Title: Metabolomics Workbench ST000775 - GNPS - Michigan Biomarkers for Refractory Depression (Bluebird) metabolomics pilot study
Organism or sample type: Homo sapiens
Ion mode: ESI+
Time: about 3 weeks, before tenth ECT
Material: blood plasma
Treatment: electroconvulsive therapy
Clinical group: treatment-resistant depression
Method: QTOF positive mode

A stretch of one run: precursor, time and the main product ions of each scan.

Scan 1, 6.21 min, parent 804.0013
ProductMz = 784.5759 783.5700 782.5679 745.4787 621.4814 185.0757 184.0734
relative abundance = 37 100 85 13 16 6 73

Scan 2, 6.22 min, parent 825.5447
ProductMz = 825.5467 822.8756 810.5822 808.6185 808.5908 808.5595 807.5555 806.5955 806.5465 785.4225 767.6498 767.5723 766.5649 766.5289 766.4861 765.0975 739.5725 697.4017 645.4708 642.5308 625.5122 550.3325 550.3054 514.2966 478.3228 186.0806 185.0777 184.0746
relative abundance = 100 1 1 1 2 3 3 2 2 2 2 31 4 2 2 3 2 2 1 2 1 5 2 1 7 1 3 13

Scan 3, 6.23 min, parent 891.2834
ProductMz = 891.2859 833.5854 832.5746 614.5581 613.5460 184.0728
relative abundance = 8 100 30 9 3 15

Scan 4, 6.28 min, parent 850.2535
ProductMz = 850.2502 815.2289 815.1874 792.5854 519.1385 445.1196 429.0949 429.0815 371.1012 359.0152 355.0710 353.9351 341.0194 341.0045 299.0570 281.0548 266.9917 223.0630 184.0845 184.0674
relative abundance = 100 18 5 4 5 36 15 8 36 2 46 2 9 2 3 11 6 6 3 8

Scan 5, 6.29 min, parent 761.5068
ProductMz = 759.1343 758.5643 187.0795 186.0776 185.0764 184.0735 124.9999
relative abundance = 7 3 5 36 49 100 3

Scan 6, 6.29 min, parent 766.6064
ProductMz = 758.5683 625.5083 624.5117 623.5132 581.5382 184.0738
relative abundance = 100 42 4 3 13 51

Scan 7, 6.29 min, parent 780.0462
ProductMz = 760.5743 759.5700 758.5684 721.4708 597.4836 185.0759 184.0732
relative abundance = 51 100 70 14 11 8 56

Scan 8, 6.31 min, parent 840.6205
ProductMz = 840.6192 782.5685 184.0733
relative abundance = 16 100 15

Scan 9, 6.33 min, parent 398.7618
ProductMz = 398.7634 337.2037 319.1949 295.1941 163.0197
relative abundance = 29 6 100 8 5

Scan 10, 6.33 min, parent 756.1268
ProductMz = 185.0786 184.0738
relative abundance = 7 100

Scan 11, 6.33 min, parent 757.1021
ProductMz = 732.5788 516.5112 502.3081 185.0766 184.0731 124.9996
relative abundance = 7 3 3 14 100 6

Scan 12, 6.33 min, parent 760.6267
ProductMz = 758.1405 186.0780 185.0764 184.9630 184.0736 125.0006 86.0981
relative abundance = 17 35 55 3 100 8 4

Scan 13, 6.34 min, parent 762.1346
ProductMz = 760.5744 187.0809 186.0784 185.0771 184.0736 125.0001
relative abundance = 4 5 34 42 100 4

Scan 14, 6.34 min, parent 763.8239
ProductMz = 761.1416 623.4991 579.5321 188.0810 187.0802 186.0786 185.0762 184.0733
relative abundance = 6 100 50 5 13 31 28 46

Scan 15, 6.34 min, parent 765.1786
ProductMz = 624.5041 623.4993 580.5349 579.5323
relative abundance = 100 31 62 48

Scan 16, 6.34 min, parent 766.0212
ProductMz = 758.5777 748.5507 625.5087 624.5067 623.5013 581.5342 580.5334 579.5308 184.0732
relative abundance = 3 4 40 98 12 17 100 48 26

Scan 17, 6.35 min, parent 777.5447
ProductMz = 777.5412 775.5461 775.0520 772.4952 759.5565 758.5709 737.4364 664.2788 649.9360 649.4272 637.4397 637.4126 575.5063 503.3403 502.3282 502.2703 490.2913 478.3274 184.0745 86.0975
relative abundance = 100 1 2 1 3 7 4 2 1 5 1 1 6 1 21 1 1 11 3 1

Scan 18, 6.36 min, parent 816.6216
ProductMz = 816.6196 758.5668 184.0743
relative abundance = 14 100 15

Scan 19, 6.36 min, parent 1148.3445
ProductMz = 1148.3318 781.5552 780.5512 759.5763 758.5657 721.4733 597.4872 184.0730
relative abundance = 20 8 100 9 73 8 3 7

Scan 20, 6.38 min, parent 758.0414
ProductMz = 756.1371 496.3393 184.9637 184.0742 125.0008 86.0982
relative abundance = 16 6 7 100 9 4

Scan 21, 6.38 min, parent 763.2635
ProductMz = 760.5762 758.5683 758.5321 746.5458 720.4463 622.4945 601.5726 580.5226 575.5101 187.0817 186.0770 185.0761 184.0737 124.9982
relative abundance = 6 22 5 9 8 6 5 5 5 14 52 39 100 4

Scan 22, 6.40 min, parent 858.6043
ProductMz = 858.5965 855.8484 798.5252 759.5663 758.5647 184.0737
relative abundance = 100 1 1 17 3 18

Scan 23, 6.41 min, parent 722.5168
ProductMz = 722.5084 720.1862 704.5048 581.5206 581.4896 482.2655 438.2994 420.2940 364.2599 362.2432 361.2756 359.2562 279.2639 266.2848 201.1665 186.0730 185.0788 184.0734 159.1206 145.1029 131.0860 129.0555
relative abundance = 100 1 1 1 5 2 1 1 12 2 3 21 1 2 1 1 2 5 1 1 1 1

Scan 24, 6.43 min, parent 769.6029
ProductMz = 752.5499 580.5367 579.5324
relative abundance = 8 100 12

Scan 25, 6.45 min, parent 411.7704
ProductMz = 411.7670 345.2136 337.2011 321.2127 319.1940 163.0187 86.0986
relative abundance = 17 10 6 31 100 5 4

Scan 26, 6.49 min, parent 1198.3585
ProductMz = 1198.3510 831.5493 830.5697 820.5853 808.5776 807.5697 806.5682 804.5516 796.5952 793.5964 792.5773 791.5776 786.5992 785.5845 784.5796 758.5607 747.4924 623.4966 184.0726
relative abundance = 77 5 4 7 8 18 100 4 4 4 4 4 7 12 36 8 10 5 6

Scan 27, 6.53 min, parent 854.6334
ProductMz = 854.6255 796.5817 184.0727
relative abundance = 33 100 12

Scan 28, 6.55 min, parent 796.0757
ProductMz = 796.0710 785.5859 784.5783 766.5656 748.4955 747.4932 624.5052 623.5062 580.5392 579.5361 184.0733
relative abundance = 8 38 48 5 6 8 4 4 4 6 100

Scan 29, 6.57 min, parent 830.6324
ProductMz = 772.5828 771.4894 647.4985 184.0727
relative abundance = 100 20 19 13

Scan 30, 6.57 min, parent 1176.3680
ProductMz = 1176.3514 810.5932 808.5728 785.5857 784.5790 768.5748 767.5804 766.5741 758.5729 184.0740
relative abundance = 20 3 3 19 100 5 16 17 4 9

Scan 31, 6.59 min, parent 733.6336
ProductMz = 731.2610 715.5977 186.0781 185.0766 184.0740
relative abundance = 3 5 14 34 100

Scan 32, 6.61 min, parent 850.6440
ProductMz = 850.6384 792.5877 184.0729
relative abundance = 19 100 13

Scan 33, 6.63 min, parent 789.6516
ProductMz = 784.5836 772.5949 731.6027 730.4857 729.4839 606.4959 184.0739
relative abundance = 9 7 100 40 4 8 46

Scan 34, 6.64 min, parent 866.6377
ProductMz = 808.5835 184.0743
relative abundance = 100 11

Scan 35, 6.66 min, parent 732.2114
ProductMz = 714.5994 185.0757 184.0730
relative abundance = 3 13 100

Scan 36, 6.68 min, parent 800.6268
ProductMz = 742.5711 184.0729
relative abundance = 100 22

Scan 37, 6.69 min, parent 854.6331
ProductMz = 854.6439 796.5892 795.6067 184.0722
relative abundance = 28 100 5 13

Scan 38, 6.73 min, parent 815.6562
ProductMz = 815.6466 757.6198 756.4959 632.5035 630.5386 186.0798 185.0804 184.0732
relative abundance = 100 30 4 1 3 2 1 26

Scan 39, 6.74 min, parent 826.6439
ProductMz = 826.6376 768.5839 184.0728
relative abundance = 22 100 12

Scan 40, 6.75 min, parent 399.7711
ProductMz = 399.7658 339.2225 322.2153 321.2101 319.1948 295.1907 163.0169 86.0971
relative abundance = 19 9 5 100 5 16 4 4

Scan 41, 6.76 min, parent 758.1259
ProductMz = 185.0766 184.0737
relative abundance = 4 100

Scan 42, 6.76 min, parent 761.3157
ProductMz = 759.1498 497.3415 496.3372 185.0758 184.9636 184.8507 184.0734 125.0006 86.0980
relative abundance = 13 3 3 27 6 4 100 10 4

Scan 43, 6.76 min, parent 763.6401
ProductMz = 761.1420 187.0802 186.0779 185.0767 184.0739 124.9999
relative abundance = 8 5 37 48 100 3

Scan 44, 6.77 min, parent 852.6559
ProductMz = 852.6531 794.6028 184.0732
relative abundance = 13 100 14

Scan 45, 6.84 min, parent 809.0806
ProductMz = 809.0901 807.0595 788.6031 786.6012 784.6036 783.5722 783.5469 782.5623 761.5850 760.5779 750.5638 750.5100 749.5049 723.4924 626.5188 625.5168 604.5490 603.5311 185.0763 184.0733 146.9821
relative abundance = 4 4 7 3 3 7 5 15 13 14 5 26 43 4 23 32 5 12 5 100 8

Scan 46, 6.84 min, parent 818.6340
ProductMz = 760.5809 184.0737
relative abundance = 100 17

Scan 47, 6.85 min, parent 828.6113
ProductMz = 828.6087 770.6012 184.0737
relative abundance = 100 37 19

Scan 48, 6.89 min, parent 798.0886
ProductMz = 798.0892 788.6008 787.5982 786.5958 750.5114 749.5073 626.5175 625.5135 608.5682 603.5311 185.0748 184.0728
relative abundance = 14 4 78 100 11 14 7 14 7 5 3 63

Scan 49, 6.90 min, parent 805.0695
ProductMz = 805.0740 798.4874 789.6010 788.6083 787.6191 787.5895 786.6651 786.6364 786.6027 786.5690 782.5919 782.5692 765.4642 746.5491 745.5198 664.2848 663.4414 625.5126 603.5242 577.5231 506.3723 506.3561 504.3484 502.3212 502.2783 447.2841 185.0772 184.0735
relative abundance = 68 4 6 17 15 12 9 10 30 14 12 25 4 6 10 5 24 6 29 6 28 28 8 48 5 7 12 100

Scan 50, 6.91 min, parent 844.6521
ProductMz = 844.6499 786.5974 184.0734
relative abundance = 16 100 13

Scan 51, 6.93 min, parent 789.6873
ProductMz = 787.0764 187.0805 186.0777 185.0766 184.0738 124.9999
relative abundance = 8 5 38 50 100 4
